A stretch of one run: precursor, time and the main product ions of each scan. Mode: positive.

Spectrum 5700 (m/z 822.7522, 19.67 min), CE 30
184.0728|100
86.0962|7
549.4816|4
790.4575|4
95.0852|4
681.5396|4
704.6741|4
715.7206|3
153.9738|3
182.0424|3
124.9328|3

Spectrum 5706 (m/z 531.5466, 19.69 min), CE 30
271.3109|100
289.3210|13
259.3109|10
92.0096|4
242.2474|3
415.9526|2

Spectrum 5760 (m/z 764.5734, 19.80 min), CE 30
102.1276|100
60.0808|5

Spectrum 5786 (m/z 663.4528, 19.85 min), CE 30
495.2668|100
439.2025|52
551.3297|39
383.1393|20
607.3903|9
57.0700|7
327.0762|5
55.0297|4

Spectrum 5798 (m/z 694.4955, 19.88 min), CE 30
495.2639|100
551.3271|63
607.3928|36
439.2018|35
663.4553|9
92.0095|7
484.8008|7
278.0676|6
78.9837|6
408.9789|6

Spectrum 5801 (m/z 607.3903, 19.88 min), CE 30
495.2641|100
439.1999|61
383.1390|34
92.0085|26
551.3248|22
327.0785|16
92.0144|14
57.0701|11
419.9859|10
514.5521|9
430.1369|8
206.1570|8
73.8891|7
150.1064|7

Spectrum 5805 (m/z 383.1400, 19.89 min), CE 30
120.8603|100
296.8939|100
70.9035|72
69.0691|71
62.0131|69
51.9688|65

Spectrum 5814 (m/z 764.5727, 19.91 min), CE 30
102.1276|100
60.0809|4

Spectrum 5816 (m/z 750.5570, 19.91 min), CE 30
88.1118|100
361.2727|4
81.0697|2
390.2735|2

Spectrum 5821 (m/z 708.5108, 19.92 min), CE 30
495.2641|100
551.3262|58
607.3909|35
439.2007|35
383.1384|11
663.4511|10
57.0699|4
55.0298|4
92.0120|3
327.0765|2
55.0268|2

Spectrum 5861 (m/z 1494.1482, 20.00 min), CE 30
184.0728|100
185.0773|7
125.0004|3
484.1344|2
708.0857|2
524.1142|2

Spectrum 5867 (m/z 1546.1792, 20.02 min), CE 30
184.0731|100
185.0774|7
124.9997|4
1051.8361|2
146.9798|2
345.0192|2
324.9901|2
352.7270|2
133.1399|2
145.6723|2

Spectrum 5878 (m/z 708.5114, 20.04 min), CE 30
495.2639|100
551.3267|60
439.2021|58
607.3887|37
92.0078|22
184.0728|20
185.0768|18
663.4497|17
592.4055|13
355.9290|12
230.9282|12
377.3034|12
85.0182|11
57.0698|11
127.0613|11

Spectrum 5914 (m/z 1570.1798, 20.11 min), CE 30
184.0725|100
770.4046|4
697.6215|4
458.2549|4
185.0765|3
410.7096|3
386.4435|3
124.9996|3
146.9809|3
194.5443|3
216.5865|3
173.7997|3
167.1227|2

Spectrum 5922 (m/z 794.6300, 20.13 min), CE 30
184.0728|100
86.0961|7
653.5468|5
124.9997|2
71.0855|2
95.0853|2

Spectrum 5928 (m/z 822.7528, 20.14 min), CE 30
184.0725|100
92.0100|76
713.0975|20
339.7729|20
191.1661|18
185.0754|18
115.9145|17

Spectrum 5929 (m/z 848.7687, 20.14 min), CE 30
184.0729|100
92.0100|55
235.2428|16
484.1741|16
376.6859|13
225.7824|13
389.0243|12
97.1003|11
343.0579|11

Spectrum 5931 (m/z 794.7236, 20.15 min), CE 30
184.0729|100
86.0964|6
653.5429|4
124.9996|2

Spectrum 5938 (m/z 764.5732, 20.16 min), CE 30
102.1276|100
387.2859|6
184.0738|6
185.0756|4
60.0808|4
280.2993|3
378.2773|3
186.0773|3
164.0073|2
623.4973|2
81.0696|2
67.0540|2

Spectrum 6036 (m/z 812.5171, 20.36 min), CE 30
184.0729|100
167.9793|11
86.0962|11
185.9895|9
463.2208|6
528.2444|5
740.8063|5
349.2113|4
469.4352|4
92.0099|4
311.3299|4

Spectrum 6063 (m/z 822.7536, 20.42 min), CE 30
184.0729|100
146.9815|98
92.0078|36
86.0963|29
639.5322|29
800.5494|25
704.3999|25
548.2186|23
295.7305|21
229.0596|21
180.9350|19
106.8772|18
99.9214|18
106.9180|18

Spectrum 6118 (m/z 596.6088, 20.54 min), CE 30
282.2786|100
299.3038|36
281.2944|33
325.2717|10
311.2571|10
537.5377|10
59.0604|7
60.0809|5
561.4867|4
340.0671|3
95.0853|3
81.0698|3
149.1327|3
109.1009|2
83.0855|2
214.9785|2
165.8344|2
146.0386|2
121.1005|2

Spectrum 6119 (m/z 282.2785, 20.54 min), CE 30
282.2762|100
92.0119|27
240.8418|11
74.9468|9
64.9577|8
57.0478|8

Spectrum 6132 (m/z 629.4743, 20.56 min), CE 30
629.4683|100
92.0108|62
547.4702|26
353.2684|21
135.1167|20
326.9435|19
375.2476|19
64.0522|12

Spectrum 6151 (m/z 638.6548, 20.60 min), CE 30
102.1276|100
60.0808|4
282.2774|2

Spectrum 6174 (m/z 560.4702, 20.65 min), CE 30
92.0080|100
404.3977|98
174.4888|86
285.3744|85
57.5807|56
55.2996|52

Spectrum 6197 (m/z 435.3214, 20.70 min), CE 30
261.1319|100
222.1120|90
212.3130|89
78.8986|84
106.7445|84
74.1664|80
200.5796|79
53.4374|66
58.2137|65
53.6410|59

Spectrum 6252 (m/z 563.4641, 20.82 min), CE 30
563.4607|100
102.1277|21
343.4071|19
392.8951|19
297.8627|19
79.8942|16
64.0162|16

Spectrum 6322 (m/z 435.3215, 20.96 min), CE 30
92.0114|100
98.9935|73
92.1101|68
50.0128|58

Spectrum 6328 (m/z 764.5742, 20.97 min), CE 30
102.1273|100
92.0084|8
409.7253|4
144.0189|4
127.1592|4

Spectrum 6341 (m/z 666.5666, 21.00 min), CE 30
102.1276|100
92.0071|46
92.0130|40
331.0139|25
148.0991|25
198.0930|23
116.9307|22
56.0143|18
55.9548|17

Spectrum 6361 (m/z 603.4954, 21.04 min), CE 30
603.4901|100
92.0064|22
92.0125|20
78.9727|10
85.9962|10

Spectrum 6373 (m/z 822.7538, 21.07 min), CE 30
92.0120|100
184.0739|79
92.0068|56
398.8828|54
736.8528|54
695.3844|53
176.1958|51
174.0343|50
217.2347|49
81.9711|38

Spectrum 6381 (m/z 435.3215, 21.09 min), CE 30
92.0090|100
209.9053|92
250.1641|91
203.7755|91
263.7444|90
81.1045|75

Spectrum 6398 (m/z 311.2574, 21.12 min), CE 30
298.2356|100
311.2615|95
152.1537|93
120.1636|82
57.0700|80

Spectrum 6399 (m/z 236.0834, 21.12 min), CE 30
236.0836|100
178.1651|6
118.1309|6
101.0541|6

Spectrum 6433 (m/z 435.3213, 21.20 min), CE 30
92.0127|100
128.1129|49
329.6572|47
120.8897|46
95.1039|37
85.0843|35

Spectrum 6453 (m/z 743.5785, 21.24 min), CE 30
743.5833|100
92.0072|47
195.0986|35
436.7728|24
704.1715|23
247.0617|22
109.1000|21
613.0012|19
434.5014|19
207.2392|19
607.5518|19
262.9458|18
52.0772|14

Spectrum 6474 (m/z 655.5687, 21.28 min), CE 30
383.3033|100
355.4160|96
275.3342|96
271.1500|92
369.1862|88
249.9914|82
86.8760|80
105.0250|79
71.0490|73

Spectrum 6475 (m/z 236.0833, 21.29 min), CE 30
236.0830|100
169.1269|6
82.0690|5
53.0791|5

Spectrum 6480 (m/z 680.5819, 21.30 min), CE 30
92.0086|100
88.1119|46
452.0164|42
144.0364|41
111.8410|33

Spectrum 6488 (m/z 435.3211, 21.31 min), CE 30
92.0101|100
111.0439|33
328.9948|33
161.0619|32
370.4341|31
89.8867|29
133.1492|28

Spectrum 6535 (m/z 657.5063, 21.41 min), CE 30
92.0091|100
161.9921|60
52.9307|59
63.0201|50
56.9287|49

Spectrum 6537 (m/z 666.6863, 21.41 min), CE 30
102.1276|100
60.0808|4

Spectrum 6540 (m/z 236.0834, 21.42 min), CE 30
236.0832|100
92.0098|7
147.1285|6
131.8598|6
129.9158|6

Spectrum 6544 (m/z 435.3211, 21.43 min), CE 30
92.0096|100
229.0358|98
93.0444|93
371.9358|92
407.4145|92
295.2525|88

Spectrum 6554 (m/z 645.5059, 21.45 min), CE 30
645.5099|100
92.0087|47
92.0137|25
301.9459|23
354.7949|22
596.9438|22
230.9850|18

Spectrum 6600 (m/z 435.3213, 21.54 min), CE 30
117.0301|100
68.1344|97
298.9573|92
207.1854|91
100.7696|82
64.5795|80
59.6044|79

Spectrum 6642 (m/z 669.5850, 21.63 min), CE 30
92.0092|100
441.0862|97
98.9189|84
74.0966|78
61.9318|78
73.0264|76

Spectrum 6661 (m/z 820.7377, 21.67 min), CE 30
92.0083|100
92.0137|41
199.8870|38
230.7522|38
71.0854|36

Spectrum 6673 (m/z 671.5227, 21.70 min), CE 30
671.5147|100
92.0095|41
74.0964|26
575.5024|23
81.0697|16
69.0696|14
339.9807|13
71.0856|13
67.0540|12
122.8921|12

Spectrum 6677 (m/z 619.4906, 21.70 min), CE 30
619.4852|100
88.1116|96
508.4193|37
508.3400|35
192.1349|30
92.0088|29
80.8833|27

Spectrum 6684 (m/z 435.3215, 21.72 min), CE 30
359.3089|100
145.0441|89
155.5000|88
278.6373|83
127.7569|78
73.3873|77
63.5068|76
73.4407|75
76.4675|71
65.1511|68

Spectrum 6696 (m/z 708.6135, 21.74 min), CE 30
60.0808|100
92.0075|98
495.2677|65
92.0119|65
467.2909|54
177.0270|51

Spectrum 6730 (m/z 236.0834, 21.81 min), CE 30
236.0827|100
221.8829|7
225.0173|6
92.0098|6
57.9593|5

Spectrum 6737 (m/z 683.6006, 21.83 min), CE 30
92.0122|100
398.1164|92
58.6249|76
50.5492|65

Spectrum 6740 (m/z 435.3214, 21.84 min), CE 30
92.0103|100
403.1613|48
234.8209|42
78.9428|42
105.8775|41
307.6888|41

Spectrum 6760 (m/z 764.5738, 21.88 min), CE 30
102.1273|100
590.0524|4
251.2312|4
85.1011|4
410.7146|3
502.8116|3
60.0812|3
74.0618|3
67.0821|3

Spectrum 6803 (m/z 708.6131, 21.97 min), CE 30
92.0088|100
697.5717|60
671.8178|58
333.7994|57
81.0966|53
175.0355|50
68.0705|44

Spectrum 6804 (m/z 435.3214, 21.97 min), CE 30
397.2699|100
87.9762|95
370.9833|92
92.0109|88
113.0908|86
140.0881|84

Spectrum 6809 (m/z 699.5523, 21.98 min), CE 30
699.5428|100
88.1119|88
92.0117|35
354.7625|34
57.9276|27

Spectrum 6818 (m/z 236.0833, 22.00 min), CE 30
236.0833|100
216.0344|8
107.9627|7
92.0106|7

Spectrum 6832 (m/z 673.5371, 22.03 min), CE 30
673.5314|100
92.0090|69
111.0344|25
356.3431|23
352.3980|20
199.1058|19

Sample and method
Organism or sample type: Mus musculus
Instrument: Thermo Q Exactive Orbitrap
Time: 96 h
Dose: 100 uM
Genotype: wild type
Treatment: branched-chain fatty acid mix (iso-FA 16:0, iso-FA 17:0, anteiso-FA 17:0)
Material: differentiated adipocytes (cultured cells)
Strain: 3T3-L1
Project: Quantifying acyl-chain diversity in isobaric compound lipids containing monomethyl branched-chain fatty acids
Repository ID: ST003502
